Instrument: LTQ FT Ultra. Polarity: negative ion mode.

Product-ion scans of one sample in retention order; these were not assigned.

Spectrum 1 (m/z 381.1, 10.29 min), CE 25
         m/z         相対強度
-------------------------
       337.0          100

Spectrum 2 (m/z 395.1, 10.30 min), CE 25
         m/z         相対強度
-------------------------
       351.0          100
       377.0           48

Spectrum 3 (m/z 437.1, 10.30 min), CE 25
         m/z         相対強度
-------------------------
       395.1          100

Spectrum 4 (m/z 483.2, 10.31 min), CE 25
         m/z         相対強度
-------------------------
       439.1          100

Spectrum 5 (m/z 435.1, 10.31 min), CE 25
         m/z         相対強度
-------------------------
       391.1          100

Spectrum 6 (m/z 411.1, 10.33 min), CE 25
         m/z         相対強度
-------------------------
       367.1          100
       393.0           76

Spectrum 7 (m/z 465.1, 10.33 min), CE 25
         m/z         相対強度
-------------------------
       421.1          100
       447.0           54

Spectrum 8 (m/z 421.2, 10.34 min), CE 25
         m/z         相対強度
-------------------------
       377.0          100

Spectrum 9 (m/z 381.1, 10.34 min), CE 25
         m/z         相対強度
-------------------------
       339.1          100
       365.0           65

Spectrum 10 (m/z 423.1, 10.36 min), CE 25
         m/z         相対強度
-------------------------
       379.1          100
       405.0           58

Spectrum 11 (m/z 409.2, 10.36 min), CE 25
         m/z         相対強度
-------------------------
       365.0          100
       391.0           46

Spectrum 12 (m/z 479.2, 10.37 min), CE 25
         m/z         相対強度
-------------------------
       435.1          100
       461.1           60

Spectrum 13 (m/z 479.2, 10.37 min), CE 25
         m/z         相対強度
-------------------------
       437.1          100

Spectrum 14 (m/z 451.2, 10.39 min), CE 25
         m/z         相対強度
-------------------------
       407.1          100
       433.1           49

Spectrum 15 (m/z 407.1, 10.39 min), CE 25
         m/z         相対強度
-------------------------
       363.1          100

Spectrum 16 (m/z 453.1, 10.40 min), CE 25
         m/z         相対強度
-------------------------
       411.0          100
       437.1           96

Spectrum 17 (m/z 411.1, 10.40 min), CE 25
         m/z         相対強度
-------------------------
       395.1          100
       369.0           96

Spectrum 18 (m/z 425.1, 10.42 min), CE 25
         m/z         相対強度
-------------------------
       381.0          100
       407.1           64

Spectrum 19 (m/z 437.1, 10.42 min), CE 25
         m/z         相対強度
-------------------------
       393.0          100
       419.1           60

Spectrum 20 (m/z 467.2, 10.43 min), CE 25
         m/z         相対強度
-------------------------
       423.1          100
       449.1           78

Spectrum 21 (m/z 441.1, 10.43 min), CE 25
         m/z         相対強度
-------------------------
       397.1          100
       423.0           90

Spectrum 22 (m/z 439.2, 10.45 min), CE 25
         m/z         相対強度
-------------------------
       395.0          100
       421.1           74

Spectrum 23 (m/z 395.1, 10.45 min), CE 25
         m/z         相対強度
-------------------------
       351.1          100
       377.1           47

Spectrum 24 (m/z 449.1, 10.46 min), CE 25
         m/z         相対強度
-------------------------
       405.1          100

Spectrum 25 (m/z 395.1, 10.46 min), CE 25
         m/z         相対強度
-------------------------
       353.1          100
       379.0           58

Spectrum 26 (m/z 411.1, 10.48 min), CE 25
         m/z         相対強度
-------------------------
       367.1          100
       393.1           72

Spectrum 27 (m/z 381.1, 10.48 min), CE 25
         m/z         相対強度
-------------------------
       337.1          100
       363.0           47

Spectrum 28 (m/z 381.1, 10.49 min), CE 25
         m/z         相対強度
-------------------------
       339.1          100
       365.0           61

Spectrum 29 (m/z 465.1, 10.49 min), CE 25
         m/z         相対強度
-------------------------
       421.1          100
       447.0           57

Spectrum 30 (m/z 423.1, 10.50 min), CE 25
         m/z         相対強度
-------------------------
       379.1          100
